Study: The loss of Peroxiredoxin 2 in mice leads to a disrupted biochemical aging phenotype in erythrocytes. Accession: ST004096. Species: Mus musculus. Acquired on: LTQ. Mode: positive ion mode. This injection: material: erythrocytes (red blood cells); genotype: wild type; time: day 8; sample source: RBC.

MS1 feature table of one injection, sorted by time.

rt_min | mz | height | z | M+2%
5.10 | 706.3 | 1.6e4 | - | -
5.10 | 523.1 | 1.6e4 | - | -
5.10 | 697.8 | 1.4e4 | - | -
5.10 | 728.3 | 1.4e4 | - | -
5.10 | 514.2 | 1.4e4 | - | -
5.10 | 703.6 | 1.0e4 | - | -
5.11 | 165.0 | 7.7e4 | - | -
5.11 | 193.2 | 2.6e4 | - | -
5.11 | 829.7 | 2.1e4 | - | -
5.11 | 607.4 | 1.9e4 | - | -
5.11 | 744.6 | 1.5e4 | - | -
5.11 | 550.4 | 1.2e4 | - | -
5.11 | 573.3 | 1.1e4 | - | -
5.12 | 422.3 | 7.5e4 | - | -
5.12 | 421.2 | 6.7e4 | - | -
5.12 | 172.3 | 6.3e4 | - | -
5.12 | 423.3 | 5.8e4 | - | -
5.12 | 440.3 | 5.2e4 | - | -
5.12 | 310.1 | 3.8e4 | - | -
5.12 | 460.2 | 3.8e4 | - | -
5.12 | 458.0 | 3.7e4 | - | -
5.12 | 309.3 | 3.4e4 | - | -
5.12 | 798.8 | 2.8e4 | - | -
5.12 | 508.2 | 1.4e4 | - | -
5.12 | 745.7 | 1.3e4 | - | -
5.12 | 582.2 | 1.3e4 | - | -
5.12 | 724.8 | 1.3e4 | - | -
5.12 | 358.4 | 5.7e4 | - | -
5.12 | 477.9 | 4.4e4 | - | -
5.12 | 658.3 | 2.8e4 | - | -
5.12 | 392.1 | 2.4e4 | - | -
5.12 | 457.2 | 2.0e4 | - | -
5.12 | 530.0 | 1.9e4 | - | -
5.12 | 637.5 | 1.6e4 | - | -
5.12 | 144.2 | 1.1e4 | - | -
5.13 | 353.2 | 2.7e4 | - | -
5.13 | 573.9 | 1.7e4 | - | -
5.14 | 510.3 | 6.2e4 | - | -
5.14 | 858.8 | 6.0e4 | - | -
5.14 | 305.3 | 5.0e4 | - | -
5.14 | 345.1 | 4.4e4 | - | -
5.14 | 775.6 | 4.1e4 | - | -
5.14 | 678.9 | 4.0e4 | - | -
5.14 | 611.2 | 3.5e4 | - | -
5.14 | 333.2 | 3.3e4 | - | -
5.14 | 619.4 | 2.9e4 | - | -
5.14 | 829.3 | 2.9e4 | - | -
5.14 | 452.3 | 2.7e4 | - | -
5.14 | 540.2 | 2.6e4 | - | -
5.14 | 296.2 | 2.4e4 | - | -
5.14 | 548.5 | 2.1e4 | - | -
5.14 | 707.7 | 2.0e4 | - | -
5.14 | 654.6 | 1.9e4 | - | -
5.14 | 588.3 | 1.7e4 | - | -
5.14 | 773.4 | 1.6e4 | - | -
5.14 | 505.3 | 6.0e4 | - | -
5.14 | 258.0 | 6.0e4 | - | -
5.14 | 655.3 | 5.8e4 | 1 | -
5.14 | 272.1 | 5.0e4 | - | -
5.14 | 306.1 | 4.6e4 | - | -
5.14 | 388.4 | 4.5e4 | - | -
5.14 | 300.2 | 4.0e4 | - | -
5.14 | 290.1 | 3.5e4 | - | -
5.14 | 349.2 | 3.3e4 | - | -
5.14 | 298.5 | 2.9e4 | - | -
5.14 | 684.2 | 2.7e4 | - | -
5.14 | 533.4 | 2.4e4 | - | -
5.14 | 680.8 | 2.0e4 | - | -
5.14 | 527.5 | 1.9e4 | - | -
5.14 | 379.4 | 1.9e4 | - | -
5.14 | 605.7 | 1.5e4 | - | -
5.14 | 720.3 | 1.3e4 | - | -
5.15 | 477.8 | 8.7e4 | - | -
5.15 | 409.3 | 7.7e4 | - | -
5.15 | 434.4 | 7.1e4 | - | -
5.15 | 367.3 | 6.4e4 | - | -
5.15 | 313.2 | 4.8e4 | - | -
5.15 | 273.2 | 4.7e4 | - | -
5.15 | 542.2 | 4.6e4 | - | -
5.15 | 446.4 | 4.6e4 | - | -
5.15 | 809.2 | 4.6e4 | - | -
5.15 | 369.3 | 4.5e4 | - | -
5.15 | 307.1 | 3.6e4 | - | -
5.15 | 823.8 | 3.6e4 | - | -
5.15 | 450.4 | 3.5e4 | - | -
5.15 | 221.2 | 3.3e4 | - | -
5.15 | 271.2 | 3.0e4 | - | -
5.15 | 836.9 | 3.0e4 | - | -
5.15 | 818.5 | 2.6e4 | - | -
5.15 | 386.3 | 2.4e4 | - | -
5.15 | 380.2 | 2.1e4 | - | -
5.15 | 519.2 | 1.9e4 | - | -
5.15 | 691.8 | 1.8e4 | - | -
5.15 | 549.4 | 1.8e4 | - | -
5.15 | 467.7 | 1.8e4 | - | -
5.15 | 465.2 | 1.7e4 | - | -
5.15 | 618.4 | 1.6e4 | - | -
5.15 | 705.4 | 1.5e4 | - | -
5.15 | 699.7 | 1.4e4 | - | -
5.15 | 544.5 | 1.4e4 | - | -
5.16 | 329.2 | 8.6e4 | - | -
5.16 | 387.3 | 7.5e4 | - | -
5.16 | 435.9 | 7.2e4 | - | -
5.16 | 364.1 | 5.8e4 | - | -
5.16 | 478.9 | 5.7e4 | 1 | -
5.16 | 328.0 | 4.9e4 | - | -
5.16 | 292.1 | 4.6e4 | - | -
5.16 | 702.2 | 4.5e4 | 1 | -
5.16 | 833.7 | 3.6e4 | - | -
5.16 | 314.2 | 3.6e4 | - | -
5.16 | 504.5 | 3.4e4 | - | -
5.16 | 718.3 | 3.2e4 | - | -
5.16 | 509.5 | 3.1e4 | - | -
5.16 | 651.4 | 2.6e4 | - | -
5.16 | 341.2 | 2.3e4 | - | -
5.16 | 594.4 | 1.7e4 | - | -
5.16 | 563.0 | 1.7e4 | - | -
5.16 | 770.8 | 1.2e4 | - | -
5.16 | 589.5 | 1.2e4 | - | -
5.16 | 537.0 | 8.4e4 | - | -
5.16 | 671.2 | 7.6e4 | - | -
5.16 | 259.3 | 6.9e4 | - | -
5.16 | 695.4 | 6.4e4 | 1 | -
5.16 | 784.6 | 5.8e4 | - | -
5.16 | 243.2 | 5.2e4 | - | -
5.16 | 511.6 | 4.8e4 | - | -
5.16 | 616.2 | 4.5e4 | 1 | -
5.16 | 299.2 | 4.2e4 | - | -
5.16 | 830.9 | 4.0e4 | - | -
5.16 | 678.1 | 3.6e4 | - | -
5.16 | 693.0 | 3.1e4 | - | -
5.16 | 860.1 | 3.1e4 | 1 | -
5.16 | 786.4 | 3.1e4 | - | -
5.16 | 506.0 | 2.8e4 | - | -
5.16 | 816.3 | 2.8e4 | - | -
5.16 | 275.2 | 2.7e4 | - | -
5.16 | 524.0 | 2.3e4 | - | -
5.16 | 841.2 | 2.3e4 | - | -
5.16 | 534.3 | 2.2e4 | - | -
5.16 | 599.7 | 2.1e4 | - | -
5.16 | 624.6 | 2.0e4 | - | -
5.16 | 640.0 | 1.6e4 | - | -
5.16 | 625.8 | 1.5e4 | - | -
5.16 | 723.2 | 1.3e4 | - | -
5.16 | 567.8 | 1.1e4 | - | -
5.17 | 621.5 | 6.3e4 | - | -
5.17 | 427.1 | 5.6e4 | - | -
5.17 | 447.3 | 4.7e4 | - | -
5.17 | 468.4 | 4.4e4 | - | -
5.17 | 794.3 | 4.1e4 | - | -
5.17 | 853.4 | 4.0e4 | - | -
5.17 | 663.5 | 3.9e4 | - | -
5.17 | 831.4 | 3.6e4 | - | -
5.17 | 318.3 | 3.2e4 | - | -
5.17 | 696.2 | 3.1e4 | - | -
5.17 | 591.5 | 2.9e4 | 1 | -
5.17 | 634.7 | 2.8e4 | - | -
5.17 | 449.2 | 2.8e4 | - | -
5.17 | 443.4 | 2.6e4 | - | -
5.17 | 782.3 | 2.3e4 | - | -
5.17 | 855.4 | 2.2e4 | - | -
5.17 | 481.3 | 1.9e4 | - | -
5.17 | 586.1 | 1.9e4 | - | -
5.17 | 577.4 | 1.3e4 | - | -
5.17 | 806.4 | 6.0e4 | - | -
5.17 | 398.2 | 5.5e4 | - | -
5.17 | 472.3 | 5.4e4 | 1 | -
5.17 | 403.4 | 5.3e4 | - | -
5.17 | 317.2 | 4.9e4 | - | -
5.17 | 351.3 | 3.7e4 | - | -
5.17 | 613.8 | 3.4e4 | 1 | -
5.17 | 744.3 | 3.3e4 | 1 | -
5.17 | 755.4 | 3.1e4 | 1 | -
5.17 | 842.6 | 3.0e4 | - | -
5.17 | 525.1 | 2.7e4 | - | -
5.17 | 844.7 | 2.4e4 | 1 | -
5.17 | 565.5 | 2.1e4 | - | -
5.17 | 708.0 | 1.8e4 | - | -
5.17 | 769.7 | 1.6e4 | - | -
5.17 | 585.3 | 1.5e4 | - | -
5.18 | 477.3 | 7.2e4 | 1 | -
5.18 | 470.1 | 2.6e4 | - | -
5.18 | 726.2 | 2.5e4 | - | -
5.19 | 368.3 | 7.2e4 | - | -
5.19 | 776.5 | 5.5e4 | 1 | -
5.19 | 459.4 | 3.4e4 | - | -
5.19 | 686.2 | 2.3e4 | - | -
5.19 | 145.1 | 1.7e4 | - | -
5.19 | 603.5 | 1.2e4 | - | -
5.19 | 466.0 | 7.2e4 | - | -
5.19 | 528.6 | 4.4e4 | - | -
5.19 | 490.5 | 3.8e4 | - | -
5.19 | 663.8 | 3.7e4 | - | -
5.19 | 724.7 | 3.3e4 | - | -
5.19 | 774.8 | 3.1e4 | - | -
5.19 | 675.5 | 2.4e4 | - | -
5.19 | 770.5 | 2.3e4 | - | -
5.19 | 722.8 | 2.2e4 | - | -
5.19 | 491.6 | 2.1e4 | - | -
5.19 | 735.8 | 1.7e4 | - | -
5.20 | 835.5 | 5.7e4 | - | -
5.20 | 456.3 | 5.1e4 | - | -
5.20 | 758.1 | 4.9e4 | - | -
5.20 | 664.4 | 4.5e4 | 1 | -
5.20 | 455.7 | 4.0e4 | - | -
5.20 | 661.3 | 3.7e4 | - | -
5.20 | 678.1 | 3.6e4 | - | -
5.20 | 644.0 | 2.7e4 | - | -
5.20 | 482.4 | 2.6e4 | - | -
5.20 | 458.2 | 2.5e4 | - | -
5.20 | 485.4 | 2.2e4 | - | -
5.20 | 447.4 | 2.1e4 | - | -
5.20 | 623.3 | 2.1e4 | - | -
5.20 | 535.0 | 1.5e4 | - | -
5.21 | 321.4 | 7.2e4 | - | -
5.21 | 213.1 | 4.6e4 | - | -
5.21 | 738.8 | 4.4e4 | - | -
5.21 | 339.2 | 4.1e4 | - | -
5.21 | 371.2 | 3.6e4 | - | -
5.21 | 315.2 | 3.5e4 | - | -
5.21 | 993.0 | 3.3e4 | - | -
5.21 | 800.4 | 2.5e4 | - | -
5.21 | 717.3 | 2.5e4 | - | -
5.21 | 557.4 | 2.0e4 | - | -
5.21 | 566.2 | 1.8e4 | - | -
5.21 | 879.8 | 1.6e4 | - | -
5.21 | 276.1 | 8.2e4 | - | -
5.21 | 217.2 | 4.7e4 | - | -
5.21 | 790.5 | 4.5e4 | - | -
5.21 | 772.4 | 3.6e4 | - | -
5.21 | 225.2 | 3.4e4 | - | -
5.21 | 679.4 | 3.3e4 | - | -
5.21 | 719.7 | 3.3e4 | - | -
5.21 | 712.4 | 2.6e4 | - | -
5.21 | 736.9 | 2.5e4 | - | -
5.21 | 641.6 | 2.3e4 | - | -
5.21 | 580.5 | 2.2e4 | - | -
5.21 | 496.6 | 2.1e4 | - | -
5.21 | 789.3 | 1.4e4 | - | -
5.21 | 598.7 | 1.2e4 | - | -
5.21 | 536.1 | 1.0e4 | - | -
5.22 | 320.2 | 8.8e4 | - | -
5.22 | 196.0 | 7.1e4 | - | -
5.22 | 235.2 | 5.3e4 | - | -
5.22 | 275.5 | 4.1e4 | - | -
5.22 | 402.2 | 3.5e4 | - | -
5.22 | 830.5 | 3.3e4 | - | -
5.22 | 766.3 | 3.2e4 | - | -
5.22 | 232.0 | 3.0e4 | - | -
5.22 | 793.1 | 1.8e4 | - | -
5.22 | 532.4 | 1.0e4 | - | -
5.23 | 660.3 | 6.4e4 | - | -
5.23 | 127.2 | 2.8e4 | - | -
5.23 | 550.5 | 2.5e4 | - | -
5.23 | 604.2 | 2.1e4 | - | -
5.23 | 627.1 | 1.7e4 | - | -
5.23 | 715.5 | 1.5e4 | - | -
5.23 | 818.0 | 1.3e4 | - | -
5.23 | 610.1 | 7.1e4 | - | -
5.23 | 363.2 | 7.0e4 | - | -
5.23 | 345.2 | 6.7e4 | - | -
5.23 | 637.6 | 3.8e4 | - | -
5.23 | 242.1 | 3.0e4 | - | -
5.23 | 673.0 | 2.1e4 | - | -
5.23 | 791.9 | 2.1e4 | - | -
5.23 | 238.2 | 1.6e4 | - | -
5.23 | 870.7 | 1.5e4 | - | -
5.23 | 119.0 | 1.5e4 | - | -
5.24 | 258.1 | 8.2e4 | - | -
5.24 | 413.3 | 8.2e4 | - | -
5.24 | 261.1 | 8.2e4 | - | -
5.24 | 259.3 | 7.9e4 | - | -
5.24 | 357.4 | 5.9e4 | - | -
5.24 | 298.3 | 5.5e4 | - | -
5.24 | 265.2 | 4.7e4 | - | -
5.24 | 783.6 | 4.4e4 | - | -
5.24 | 804.8 | 4.2e4 | - | -
5.24 | 263.3 | 3.8e4 | - | -
5.24 | 660.5 | 3.0e4 | - | -
5.24 | 188.1 | 2.5e4 | - | -
5.24 | 773.3 | 2.3e4 | - | -
5.24 | 582.3 | 1.5e4 | - | -
5.24 | 704.8 | 1.2e4 | - | -
5.25 | 806.4 | 8.1e4 | - | -
5.25 | 825.7 | 8.0e4 | - | -
5.25 | 365.2 | 7.8e4 | - | -
5.25 | 809.2 | 5.6e4 | - | -
5.25 | 591.2 | 4.4e4 | - | -
5.25 | 319.3 | 3.7e4 | - | -
5.25 | 804.3 | 3.5e4 | - | -
5.25 | 406.3 | 3.0e4 | - | -
5.25 | 690.3 | 2.9e4 | - | -
5.25 | 718.7 | 2.5e4 | - | -
5.25 | 767.4 | 2.3e4 | - | -
5.25 | 683.4 | 2.0e4 | - | -
5.25 | 613.3 | 1.9e4 | - | -
5.25 | 462.3 | 1.7e4 | - | -
5.25 | 734.6 | 1.5e4 | - | -
5.25 | 733.8 | 1.3e4 | - | -
5.25 | 838.9 | 7.4e4 | - | -
5.25 | 737.7 | 3.6e4 | - | -
5.25 | 310.2 | 3.6e4 | - | -
5.25 | 709.4 | 2.7e4 | - | -
5.25 | 590.1 | 2.6e4 | - | -
5.25 | 780.7 | 2.5e4 | - | -
5.25 | 574.4 | 1.9e4 | - | -
5.25 | 170.2 | 1.8e4 | - | -
5.25 | 490.3 | 1.5e4 | - | -
5.26 | 333.4 | 2.8e4 | - | -
5.26 | 472.3 | 2.6e4 | - | -
5.26 | 758.9 | 2.2e4 | - | -
5.26 | 672.3 | 2.2e4 | - | -
5.26 | 493.2 | 1.6e4 | - | -
5.27 | 272.2 | 6.4e4 | - | -
5.27 | 416.1 | 3.7e4 | - | -
5.27 | 231.1 | 3.2e4 | - | -
5.27 | 287.3 | 3.1e4 | - | -
5.27 | 766.6 | 2.9e4 | - | -
5.27 | 689.3 | 2.8e4 | - | -
5.27 | 732.6 | 2.3e4 | - | -
5.27 | 881.3 | 1.3e4 | - | -
5.27 | 888.7 | 1.2e4 | - | -
5.27 | 344.2 | 7.2e4 | - | -
5.27 | 840.9 | 6.5e4 | - | -
5.27 | 831.8 | 5.3e4 | - | -
5.27 | 750.7 | 4.8e4 | 1 | -
5.27 | 784.3 | 3.7e4 | - | -
5.27 | 104.2 | 3.5e4 | - | -
5.27 | 695.0 | 3.2e4 | - | -
5.27 | 761.7 | 3.0e4 | - | -
5.27 | 641.1 | 3.0e4 | - | -
5.27 | 647.7 | 2.8e4 | - | -
5.27 | 551.1 | 2.6e4 | - | -
5.27 | 800.0 | 2.4e4 | - | -
5.27 | 577.3 | 2.2e4 | - | -
5.27 | 517.3 | 2.2e4 | - | -
5.27 | 469.4 | 1.7e4 | - | -
5.27 | 735.5 | 1.6e4 | - | -
5.27 | 116.2 | 1.2e4 | - | -
5.28 | 747.4 | 8.8e4 | 1 | -
5.28 | 866.4 | 8.4e4 | - | -
5.28 | 336.3 | 7.4e4 | - | -
5.28 | 328.3 | 4.0e4 | - | -
5.28 | 612.4 | 3.9e4 | - | -
5.28 | 755.8 | 2.9e4 | - | -
5.28 | 606.6 | 1.9e4 | - | -
5.28 | 118.3 | 1.5e4 | - | -
5.29 | 712.9 | 5.6e4 | - | -
5.29 | 289.2 | 5.5e4 | - | -
5.29 | 227.2 | 5.3e4 | - | -
5.29 | 239.2 | 4.1e4 | - | -
5.29 | 707.5 | 3.0e4 | - | -
5.29 | 749.5 | 2.9e4 | - | -
5.29 | 187.1 | 2.8e4 | - | -
5.29 | 705.3 | 2.8e4 | - | -
5.29 | 486.3 | 2.1e4 | - | -
5.29 | 592.5 | 1.6e4 | - | -
5.30 | 337.3 | 8.7e4 | - | -
5.30 | 295.9 | 8.4e4 | - | -
5.30 | 723.2 | 7.5e4 | - | -
5.30 | 295.2 | 6.0e4 | - | -
5.30 | 720.1 | 5.8e4 | - | -
5.30 | 717.0 | 4.7e4 | - | -
5.30 | 722.3 | 4.6e4 | - | -
5.30 | 334.2 | 4.6e4 | - | -
5.30 | 880.3 | 4.1e4 | - | -
5.30 | 715.8 | 4.1e4 | - | -
5.30 | 480.0 | 4.0e4 | - | -
5.30 | 523.3 | 3.4e4 | - | -
5.30 | 798.5 | 3.2e4 | - | -
5.30 | 876.9 | 3.0e4 | - | -
5.30 | 586.7 | 2.6e4 | - | -
5.30 | 556.3 | 2.5e4 | - | -
5.30 | 572.2 | 1.7e4 | - | -
5.30 | 273.2 | 7.8e4 | - | -
5.30 | 713.5 | 6.4e4 | - | -
5.30 | 722.7 | 6.0e4 | - | -
5.30 | 830.7 | 5.7e4 | - | -
5.30 | 390.5 | 5.3e4 | - | -
5.30 | 244.1 | 4.9e4 | - | -
5.30 | 808.0 | 4.3e4 | - | -
5.30 | 294.1 | 3.5e4 | - | -
5.30 | 802.5 | 3.2e4 | - | -
5.30 | 553.7 | 1.8e4 | - | -
5.30 | 696.9 | 1.7e4 | - | -
5.30 | 687.0 | 1.7e4 | - | -
5.30 | 726.4 | 1.3e4 | - | -
5.31 | 458.2 | 6.7e4 | - | -
5.31 | 312.4 | 5.5e4 | - | -
5.31 | 256.3 | 4.6e4 | - | -
5.31 | 698.4 | 4.5e4 | - | -
5.31 | 746.8 | 3.7e4 | - | -
5.31 | 851.5 | 3.6e4 | - | -
5.31 | 457.3 | 3.3e4 | - | -
5.31 | 669.1 | 2.8e4 | - | -
5.31 | 618.1 | 2.8e4 | - | -
5.31 | 728.3 | 2.6e4 | - | -
5.31 | 683.0 | 2.6e4 | 1 | -
5.31 | 582.6 | 2.5e4 | - | -
5.31 | 701.1 | 2.2e4 | - | -
